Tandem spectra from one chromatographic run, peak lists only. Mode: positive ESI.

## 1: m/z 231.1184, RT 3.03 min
* 118.065[121]
* 130.065[423]
* 143.073[995]
* 144.080[167]
* 154.064[101]
* 156.079[249]
* 157.090[268]
* 158.097[999]
* 167.075[134]
* 168.081[370]

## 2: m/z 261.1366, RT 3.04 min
* 70.065[211]
* 84.081[123]
* 84.960[220]
* 86.097[78]
* 103.054[325]
* 116.071[267]
* 120.081[999]
* 158.929[63]
* 254.952[82]
* 259.115[76]

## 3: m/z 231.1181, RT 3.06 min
* 118.065[146]
* 130.066[266]
* 143.073[999]
* 144.080[224]
* 154.065[168]
* 156.079[195]
* 157.088[153]
* 158.096[472]
* 167.074[181]
* 168.080[207]

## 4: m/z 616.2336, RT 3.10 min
* 261.092[258]
* 293.019[226]
* 339.032[242]
* 421.170[999]
* 455.993[332]
* 477.987[351]
* 520.967[281]
* 540.004[956]
* 558.011[601]
* 589.150[226]

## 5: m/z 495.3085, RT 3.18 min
* 100.076[234]
* 155.119[246]
* 225.092[284]
* 253.086[274]
* 350.174[350]
* 421.215[349]
* 452.252[405]
* 466.266[999]
* 467.273[306]
* 478.276[284]

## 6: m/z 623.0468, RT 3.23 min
* 351.962[59]
* 393.971[183]
* 413.977[143]
* 415.971[113]
* 455.988[141]
* 475.994[227]
* 477.990[418]
* 540.005[999]
* 541.005[110]
* 558.017[391]

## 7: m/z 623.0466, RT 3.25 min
* 331.955[81]
* 393.972[221]
* 413.977[140]
* 415.971[126]
* 455.988[208]
* 475.995[195]
* 477.990[410]
* 540.007[999]
* 541.007[89]
* 558.017[375]

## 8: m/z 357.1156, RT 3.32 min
* 70.066[73]
* 120.080[59]
* 237.102[59]
* 265.061[74]
* 277.096[85]
* 293.096[134]
* 295.109[50]
* 321.087[999]
* 322.090[155]
* 339.095[239]

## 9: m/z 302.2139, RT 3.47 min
* 77.005[27]
* 86.097[103]
* 91.055[47]
* 103.055[209]
* 120.080[999]
* 145.029[50]
* 160.077[38]
* 194.906[31]
* 224.031[28]

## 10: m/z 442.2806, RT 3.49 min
* 72.081[155]
* 107.049[273]
* 149.061[98]
* 205.135[229]
* 206.119[999]
* 207.125[192]
* 220.135[115]
* 276.204[110]
* 277.193[148]
* 294.218[72]

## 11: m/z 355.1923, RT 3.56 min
* 84.081[168]
* 145.016[141]
* 216.101[141]
* 319.073[999]
* 320.076[121]
* 337.080[422]
* 338.098[174]
* 343.665[115]
* 352.173[125]
* 352.679[143]

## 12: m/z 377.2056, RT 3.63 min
* 297.989[316]
* 307.109[361]
* 330.672[449]
* 374.190[621]
* 374.689[999]
* 375.190[416]

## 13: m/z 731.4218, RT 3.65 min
* 462.985[999]
* 622.027[852]
* 716.950[969]

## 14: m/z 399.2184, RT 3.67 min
* 112.991[112]
* 115.960[237]
* 120.081[211]
* 133.088[116]
* 205.067[112]
* 396.201[399]
* 396.703[999]
* 397.203[328]

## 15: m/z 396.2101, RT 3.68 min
* 145.017[514]
* 163.025[999]
* 189.045[575]
* 189.085[491]
* 251.080[447]
* 277.100[764]
* 299.149[514]
* 321.121[463]
* 374.187[458]
* 396.205[759]

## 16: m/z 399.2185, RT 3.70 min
* 64.979[269]
* 115.958[335]
* 130.999[362]
* 318.169[400]
* 396.201[530]
* 396.702[999]
* 397.200[725]

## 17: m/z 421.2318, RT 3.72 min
* 120.083[147]
* 305.158[138]
* 385.811[142]
* 396.700[297]
* 400.459[171]
* 418.213[444]
* 418.716[999]
* 419.220[351]
* 419.716[164]

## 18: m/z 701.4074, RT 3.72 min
* 644.012[999]

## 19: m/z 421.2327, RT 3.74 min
* 89.060[303]
* 90.977[101]
* 129.102[86]
* 207.053[91]
* 334.896[76]
* 396.705[83]
* 418.218[466]
* 418.717[999]
* 419.210[163]
* 419.719[182]

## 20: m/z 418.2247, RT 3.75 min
* 89.063[718]
* 159.090[875]
* 206.924[864]
* 259.084[707]
* 286.136[999]
* 332.016[696]
* 346.110[639]
* 370.943[741]
* 395.481[819]

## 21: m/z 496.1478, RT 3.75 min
* 136.037[65]
* 162.055[417]
* 180.065[999]
* 181.071[127]
* 281.059[113]
* 299.067[466]
* 300.075[126]
* 317.078[290]
* 318.084[97]
* 325.083[69]

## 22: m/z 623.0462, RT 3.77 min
* 331.957[84]
* 393.972[134]
* 413.980[115]
* 415.973[105]
* 455.987[146]
* 475.995[152]
* 477.987[361]
* 540.005[999]
* 541.009[129]
* 558.017[315]

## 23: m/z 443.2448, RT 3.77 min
* 89.059[279]
* 133.088[94]
* 374.183[79]
* 393.209[110]
* 397.825[81]
* 418.214[201]
* 440.228[999]
* 440.730[843]
* 441.233[230]
* 441.730[168]

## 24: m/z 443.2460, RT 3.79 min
* 70.066[78]
* 89.059[127]
* 144.077[75]
* 188.069[67]
* 261.127[78]
* 349.179[86]
* 440.225[896]
* 440.729[999]
* 441.228[454]
* 441.728[111]

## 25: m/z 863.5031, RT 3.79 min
* 133.083[999]

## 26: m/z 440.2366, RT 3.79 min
* 133.088[932]
* 180.099[766]
* 243.125[699]
* 302.888[744]
* 349.188[999]
* 389.913[654]
* 418.714[799]

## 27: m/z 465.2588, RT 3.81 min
* 89.059[86]
* 133.088[96]
* 171.025[81]
* 383.216[79]
* 408.158[84]
* 440.229[94]
* 448.076[145]
* 462.242[999]
* 462.738[813]
* 463.239[189]

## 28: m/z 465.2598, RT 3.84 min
* 101.060[70]
* 181.024[77]
* 324.023[74]
* 437.231[93]
* 440.228[64]
* 440.732[72]
* 462.240[999]
* 462.744[483]
* 463.241[255]
* 463.743[159]

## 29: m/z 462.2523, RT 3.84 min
* 89.059[626]
* 312.281[670]
* 358.958[835]
* 367.656[626]
* 405.201[999]

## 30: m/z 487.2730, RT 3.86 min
* 133.090[76]
* 140.065[73]
* 177.112[89]
* 217.105[78]
* 393.208[68]
* 484.253[999]
* 484.755[764]
* 485.208[79]
* 485.255[368]
* 485.755[133]

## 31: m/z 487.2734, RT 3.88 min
* 86.096[150]
* 89.059[143]
* 342.130[163]
* 370.431[113]
* 386.047[108]
* 484.254[999]
* 484.754[578]
* 485.255[279]

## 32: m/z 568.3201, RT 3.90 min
* 215.145[900]
* 473.051[929]
* 489.323[872]
* 565.297[999]

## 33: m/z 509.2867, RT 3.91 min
* 89.061[287]
* 133.091[89]
* 283.102[88]
* 349.180[97]
* 493.259[87]
* 506.156[86]
* 506.267[999]
* 506.769[659]
* 507.269[185]
* 507.780[78]

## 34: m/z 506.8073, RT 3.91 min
* 89.060[696]
* 133.087[999]
* 211.145[707]
* 263.138[685]
* 414.862[674]
* 437.231[741]
* 458.121[764]
* 477.805[707]
* 484.765[718]
* 505.168[707]

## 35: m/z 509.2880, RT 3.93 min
* 89.059[682]
* 133.084[484]
* 177.115[267]
* 201.126[224]
* 301.122[299]
* 460.130[256]
* 506.265[999]
* 506.773[583]
* 507.230[235]
* 507.279[291]

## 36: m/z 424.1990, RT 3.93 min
* 100.077[36]
* 120.080[51]
* 124.076[280]
* 179.094[38]
* 180.102[999]
* 181.104[132]
* 299.104[68]
* 303.169[57]
* 331.210[47]
* 354.216[49]

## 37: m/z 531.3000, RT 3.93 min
* 89.060[163]
* 323.103[188]
* 438.234[103]
* 444.415[102]
* 528.282[999]
* 528.792[460]
* 529.284[268]

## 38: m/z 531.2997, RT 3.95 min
* 133.085[251]
* 144.123[149]
* 286.137[256]
* 323.102[175]
* 355.124[157]
* 481.258[160]
* 528.283[999]
* 528.782[725]
* 529.276[525]

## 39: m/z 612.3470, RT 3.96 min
* 462.419[205]
* 531.785[255]
* 600.352[234]
* 609.330[999]
* 609.825[273]
* 610.332[388]

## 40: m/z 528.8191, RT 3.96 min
* 89.060[940]
* 133.085[999]
* 183.066[854]

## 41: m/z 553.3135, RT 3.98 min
* 89.060[332]
* 131.068[166]
* 305.155[172]
* 367.071[169]
* 374.145[163]
* 428.961[259]
* 525.283[298]
* 550.294[999]
* 550.794[481]
* 551.298[293]

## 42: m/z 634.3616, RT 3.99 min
* 89.060[267]
* 133.069[267]
* 133.088[313]
* 478.480[272]
* 508.135[308]
* 530.802[456]
* 631.339[999]
* 631.842[295]
* 632.338[534]

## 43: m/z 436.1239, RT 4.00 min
* 135.009[29]
* 237.059[26]
* 319.074[31]
* 370.078[34]
* 372.101[75]
* 373.106[32]
* 400.093[999]
* 401.099[203]
* 418.104[492]
* 419.108[64]

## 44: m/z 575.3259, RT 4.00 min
* 171.065[159]
* 226.953[213]
* 412.660[151]
* 494.274[174]
* 572.310[999]
* 572.803[576]
* 573.307[220]
* 573.754[220]

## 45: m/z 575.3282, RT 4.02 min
* 128.074[292]
* 229.157[461]
* 271.068[354]
* 410.145[292]
* 495.772[292]
* 572.304[999]
* 572.804[574]
* 573.290[333]

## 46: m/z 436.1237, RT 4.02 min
* 256.888[50]
* 282.309[47]
* 398.078[70]
* 400.093[999]
* 401.102[110]
* 418.102[576]
* 419.107[84]
* 436.118[73]

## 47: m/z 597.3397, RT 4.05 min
* 124.039[243]
* 478.125[288]
* 484.947[281]
* 514.770[247]
* 594.313[999]
* 594.826[509]
* 595.327[355]

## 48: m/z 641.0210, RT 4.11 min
* 229.156[822]
* 288.918[721]
* 450.700[733]
* 622.030[999]
* 641.025[999]

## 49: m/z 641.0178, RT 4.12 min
* 207.063[965]
* 481.357[982]
* 573.189[999]

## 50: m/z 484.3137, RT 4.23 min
* 81.036[84]
* 110.071[792]
* 156.077[999]
* 157.082[138]
* 193.119[169]
* 211.134[157]
* 420.286[79]
* 438.299[435]
* 439.298[106]
* 466.286[79]

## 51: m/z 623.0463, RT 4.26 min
* 331.955[87]
* 393.968[205]
* 413.975[67]
* 415.974[94]
* 455.988[215]
* 475.993[219]
* 477.990[328]
* 540.006[999]
* 541.010[75]
* 558.016[310]

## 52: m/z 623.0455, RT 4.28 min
* 393.969[180]
* 413.976[141]
* 415.974[130]
* 455.990[183]
* 457.987[71]
* 475.996[177]
* 477.990[433]
* 540.007[999]
* 541.006[114]
* 558.015[247]

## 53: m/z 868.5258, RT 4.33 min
* 80.948[789]
* 536.093[855]
* 644.008[855]
* 664.686[842]
* 695.220[776]
* 730.756[894]
* 850.895[999]

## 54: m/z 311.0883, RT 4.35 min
* 92.049[283]
* 108.045[609]
* 141.054[109]
* 154.062[178]
* 155.068[63]
* 156.011[244]
* 156.076[999]
* 157.077[62]
* 173.058[124]
* 245.104[109]

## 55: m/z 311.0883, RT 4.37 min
* 65.039[61]
* 92.050[337]
* 108.044[604]
* 127.051[51]
* 141.054[97]
* 154.060[167]
* 156.012[228]
* 156.077[999]
* 173.058[120]
* 230.080[51]

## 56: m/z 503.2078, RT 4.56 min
* 69.034[96]
* 85.027[103]
* 145.050[58]
* 255.214[85]
* 263.063[127]
* 303.033[96]
* 399.169[58]
* 422.168[999]
* 422.671[424]
* 423.162[61]

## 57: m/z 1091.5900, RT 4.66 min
* 163.059[168]
* 339.093[91]
* 406.354[125]
* 423.361[999]
* 424.362[308]
* 441.370[233]
* 555.400[117]
* 581.381[131]
* 582.391[78]
* 599.396[160]

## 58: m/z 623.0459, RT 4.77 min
* 331.952[123]
* 393.970[171]
* 413.978[119]
* 415.969[103]
* 455.988[160]
* 475.996[231]
* 477.988[420]
* 540.006[999]
* 541.007[135]
* 558.017[362]

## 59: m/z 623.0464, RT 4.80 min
* 331.954[121]
* 393.968[177]
* 413.978[144]
* 415.971[138]
* 455.988[204]
* 475.993[210]
* 477.989[477]
* 540.005[999]
* 541.013[103]
* 558.016[386]

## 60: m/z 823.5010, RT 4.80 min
* 133.083[999]
* 821.469[888]

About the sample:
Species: Homo sapiens
Mass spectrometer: maXis
Preparation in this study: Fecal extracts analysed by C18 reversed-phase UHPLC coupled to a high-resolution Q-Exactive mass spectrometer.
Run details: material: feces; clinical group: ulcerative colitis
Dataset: IBD Severity Part 2 Human Samples
